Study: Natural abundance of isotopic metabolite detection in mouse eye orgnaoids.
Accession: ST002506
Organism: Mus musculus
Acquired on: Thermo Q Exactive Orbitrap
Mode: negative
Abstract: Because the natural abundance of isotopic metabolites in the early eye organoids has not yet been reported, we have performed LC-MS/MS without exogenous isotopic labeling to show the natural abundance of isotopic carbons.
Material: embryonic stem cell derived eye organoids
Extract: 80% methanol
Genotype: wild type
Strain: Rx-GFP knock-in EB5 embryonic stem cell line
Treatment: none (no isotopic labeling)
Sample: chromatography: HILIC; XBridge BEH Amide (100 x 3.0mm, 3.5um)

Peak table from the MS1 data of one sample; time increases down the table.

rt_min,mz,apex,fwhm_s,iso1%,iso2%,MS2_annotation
7.24,128.8921,4.6e6,11,11,-,
7.26,89.0248,2.7e8,5,-,-,
7.26,128.0353,1.8e7,16,5,1,
7.26,125.0010,4.0e6,21,3,30,
7.26,92.9286,3.3e6,10,-,-,
7.26,94.9257,2.0e6,8,-,-,
7.26,139.9845,1.3e6,8,-,-,
7.26,160.0614,1.0e6,6,-,-,
7.29,89.0248,5.8e8,6,5,1,
7.29,221.0121,3.7e6,6,-,-,
7.29,221.0527,1.7e6,6,-,-,
7.29,132.0124,1.7e6,6,-,-,
7.29,130.0507,1.0e6,5,-,-,
7.29,144.0123,1.0e6,10,-,-,
7.29,200.0482,9.6e5,6,-,-,
7.29,108.9018,9.4e5,33,-,-,
7.29,100.0235,9.2e5,8,-,-,
7.29,267.0732,8.8e5,6,-,-,
7.32,187.0419,9.9e6,6,6,-,
7.32,190.0720,4.6e6,8,7,-,
7.32,131.0905,2.9e6,5,-,-,
7.32,186.0455,2.3e6,10,-,-,
7.32,89.0031,2.1e6,19,7,-,
7.32,88.9357,1.6e6,11,-,-,
7.32,89.0201,1.5e6,15,-,-,
7.32,89.0150,1.4e6,10,-,-,
7.32,73.0295,1.3e6,27,-,-,
7.32,111.0199,1.1e6,109,-,-,
7.34,89.0248,8.1e8,6,0,1,
7.34,129.0557,1.1e7,23,3,1,
7.34,88.0409,6.4e6,8,-,-,
7.34,115.0399,9.6e5,48,-,-,
7.37,92.0350,3.8e7,27,-,-,
7.37,89.0021,3.5e6,13,4,-,
7.37,89.0473,3.5e6,16,5,-,
7.37,87.0092,2.6e6,32,-,-,
7.37,89.0212,2.4e6,13,-,-,
7.37,130.0508,2.0e6,6,7,-,
7.37,89.0338,1.3e6,8,-,-,
7.37,103.0406,1.1e6,114,-,-,
7.37,71.0139,1.0e6,34,-,-,
7.37,89.0159,9.7e5,16,-,-,
7.37,90.0193,8.4e5,199,-,-,
7.40,89.0279,3.8e6,19,11,-,
7.40,89.0481,1.5e6,15,-,-,
7.40,89.0346,9.7e5,13,-,-,
7.42,89.0248,6.4e8,15,0,-,
7.42,437.2141,2.8e6,10,21,-,
7.42,130.0816,1.2e6,6,-,-,
7.45,218.1032,1.2e8,16,9,1,pantothenic acid; C9H17NO5 [M-H]-
7.45,254.0798,2.3e7,15,8,28,C9H17NO5 [M+Cl]-
7.45,88.0409,8.5e6,6,-,-,
7.45,105.0380,7.7e6,16,-,-,
7.45,114.0559,7.3e6,6,-,-,C5H8NO2-
7.45,134.8945,1.4e6,10,-,-,
7.48,203.0825,1.3e7,16,12,-,Tryptophan; C11H12N2O2 [M-H]-
7.48,147.0451,2.8e6,18,-,-,
7.48,117.0556,1.3e6,107,-,-,
7.48,131.0711,9.5e5,44,-,-,
7.48,164.0642,8.8e5,13,-,-,
7.50,89.0225,2.7e6,27,-,-,
7.53,164.0716,1.5e8,19,10,-,C9H11NO2 [M-H]-
7.53,134.0471,2.8e6,37,6,6,C5H4N5-
7.53,130.2435,9.7e5,19,-,-,
7.53,74.0248,8.7e5,18,-,-,
7.56,90.0282,2.0e7,45,-,-,
7.56,130.0820,2.3e6,15,-,-,
7.56,164.0651,9.7e5,16,-,-,
7.59,88.0409,9.4e6,8,-,-,
7.59,130.0469,1.4e6,10,-,-,
7.59,121.0294,1.2e6,176,-,-,
7.61,229.0482,1.0e7,15,7,33,
7.61,160.0615,5.9e6,11,6,-,
7.61,221.0527,2.9e6,23,-,-,
7.67,88.0409,9.7e6,11,4,2,
7.67,129.0558,5.9e6,26,15,-,
7.67,112.0515,4.4e6,27,-,-,
7.67,130.0913,3.0e6,34,-,-,
7.67,130.1265,1.5e6,11,7,-,
7.67,193.0716,1.2e6,18,-,-,C7H13O6-
7.69,92.0350,3.0e7,16,-,-,
7.72,89.0248,3.0e8,10,0,-,
7.75,130.0923,3.9e6,36,-,-,
7.75,89.0020,1.4e6,6,-,-,
7.75,272.0986,1.0e6,32,-,-,
7.75,283.1637,7.8e5,19,-,-,
7.77,75.0088,1.0e6,15,-,-,
7.80,131.0905,3.0e7,37,2,-,
7.80,91.0510,2.1e6,39,-,-,
7.80,217.0827,2.0e6,10,10,43,
7.80,96.9706,8.4e5,23,-,-,
7.80,223.0498,8.2e5,26,-,-,
7.83,130.0872,4.4e8,37,0,-,C6H12NO2-
7.83,112.0515,4.5e6,10,-,-,
7.83,212.0903,2.6e6,32,9,-,
7.83,131.0844,1.2e6,39,8,-,
7.83,89.0023,1.2e6,8,-,-,
7.83,256.0590,1.2e6,15,-,-,
7.83,211.0011,9.3e5,10,-,-,
7.83,228.0642,8.8e5,29,-,-,
7.85,105.0380,8.5e6,80,-,-,
7.85,130.1278,1.1e6,26,-,-,
7.88,116.0352,1.8e6,13,-,-,
7.88,89.0480,9.8e5,13,-,-,
7.91,146.0458,3.3e7,13,5,1,
7.91,88.0409,1.0e7,20,4,-,
7.91,74.0248,2.0e6,13,-,-,
7.91,171.0662,7.8e5,13,-,-,
7.96,128.0353,7.5e7,15,5,-,
7.96,105.0195,1.1e6,6,-,-,
7.99,130.0828,2.5e6,24,-,-,
7.99,89.1131,9.1e5,21,-,-,
8.02,218.1032,3.2e6,6,-,-,
8.02,91.0509,1.9e6,8,-,-,
8.02,203.0672,1.5e6,8,-,-,
8.02,92.9287,1.1e6,6,-,-,
8.02,199.9692,1.1e6,13,-,-,
8.02,94.9257,9.1e5,8,-,-,
8.04,105.0196,2.7e6,13,3,-,
8.13,129.0557,4.9e6,103,-,-,
8.13,89.0475,1.2e6,10,-,-,
8.15,148.0437,3.3e7,26,5,4,
8.15,91.0510,2.2e6,46,-,-,
8.18,60.0170,1.8e6,62,-,-,
8.18,89.0479,1.1e6,8,5,-,
8.29,89.0015,8.4e5,13,-,-,
8.34,92.0350,2.8e7,10,-,-,
8.42,116.0670,1.2e6,15,-,-,
8.48,180.0666,7.7e7,24,11,-,Tyrosine; C9H11NO3 [M-H]-
8.48,92.0350,2.9e7,23,-,-,
8.48,201.0254,2.8e6,178,-,-,
8.48,383.1226,1.3e6,21,19,-,
8.48,209.0665,1.0e6,24,9,-,
8.48,399.0966,1.0e6,21,18,-,
8.48,262.0693,8.4e5,29,-,-,
8.50,116.0673,1.3e6,15,-,-,
8.50,116.0682,1.1e6,20,-,-,
8.50,198.0746,1.1e6,31,-,-,
8.56,89.0021,1.3e6,23,-,-,
8.59,89.0248,2.7e8,24,3,-,
8.59,116.0674,1.4e6,26,-,-,
8.61,116.1048,7.9e5,24,-,-,
8.64,116.0716,2.1e8,29,0,-,C5H10NO2-
8.64,117.0749,1.1e7,16,2,-,
8.64,131.0906,3.4e6,23,-,-,
8.69,135.0298,2.0e7,13,4,1,
8.69,217.0482,2.9e6,29,7,29,
8.69,196.0615,2.1e6,24,-,-,
8.69,360.1301,1.1e6,16,12,-,
8.72,124.0073,1.4e6,29,-,-,
8.72,296.1350,8.0e5,18,11,-,
8.78,90.0283,9.1e6,21,-,-,
8.78,89.0024,1.3e6,49,4,-,
8.80,92.0350,2.9e7,13,-,-,
8.80,89.0476,1.1e6,11,-,-,
8.86,89.0249,2.4e8,15,-,-,
8.89,105.0381,1.0e7,44,-,-,
8.89,88.0409,1.0e7,16,3,2,
8.89,179.0561,6.2e6,30,-,-,
8.89,115.0593,2.9e6,29,-,-,
8.89,60.0171,1.9e6,11,-,-,
8.89,239.0771,1.4e6,43,-,-,
8.89,161.0455,1.3e6,39,-,-,
8.91,119.0348,1.5e6,57,6,-,
8.91,275.0536,8.9e5,34,-,-,
8.94,60.0170,1.9e6,26,-,-,
8.97,114.0560,5.2e7,29,-,-,
8.97,215.0327,8.0e6,26,6,32,
8.97,71.0139,1.2e6,26,4,-,
9.02,245.0430,2.6e6,18,6,2,
9.08,89.0475,9.7e5,25,-,-,
9.10,89.0248,2.2e8,10,0,-,
9.10,117.0192,3.1e7,12,4,1,C4H5O4-
9.10,73.0296,3.4e6,15,-,-,
9.10,165.0404,8.7e5,23,7,-,
9.21,92.0350,2.3e7,8,-,-,
9.21,89.0219,1.6e6,15,-,-,
9.24,141.0169,6.6e6,134,4,-,
9.24,89.0276,1.9e6,16,-,-,
9.24,60.0171,1.8e6,7,-,-,
9.27,92.0350,2.9e7,28,-,-,
9.30,101.0250,4.8e6,10,4,-,
9.30,89.0479,8.9e5,21,-,-,
9.32,145.0142,9.3e6,13,5,1,C5H5O5-
9.32,91.0509,2.0e6,18,-,-,
9.32,152.9862,1.4e6,11,4,3,
9.38,195.0509,8.2e6,16,6,1,C6H12O7 [M-H]-
9.40,60.0170,1.9e6,16,-,-,
9.43,120.0123,2.0e6,13,-,-,
9.46,89.0248,2.3e8,21,4,-,
9.54,115.0036,2.8e6,13,4,2,
9.54,91.0315,1.2e6,90,-,-,
9.54,89.0024,1.0e6,10,-,-,
9.54,71.0139,9.4e5,15,-,-,
9.60,73.0295,6.8e6,18,3,-,
9.62,105.0380,7.0e6,8,-,-,
9.65,65.0144,8.4e5,142,-,-,
9.68,92.0350,2.6e7,26,-,-,
9.68,60.0170,1.8e6,15,-,-,
9.68,87.0092,1.2e6,38,-,-,
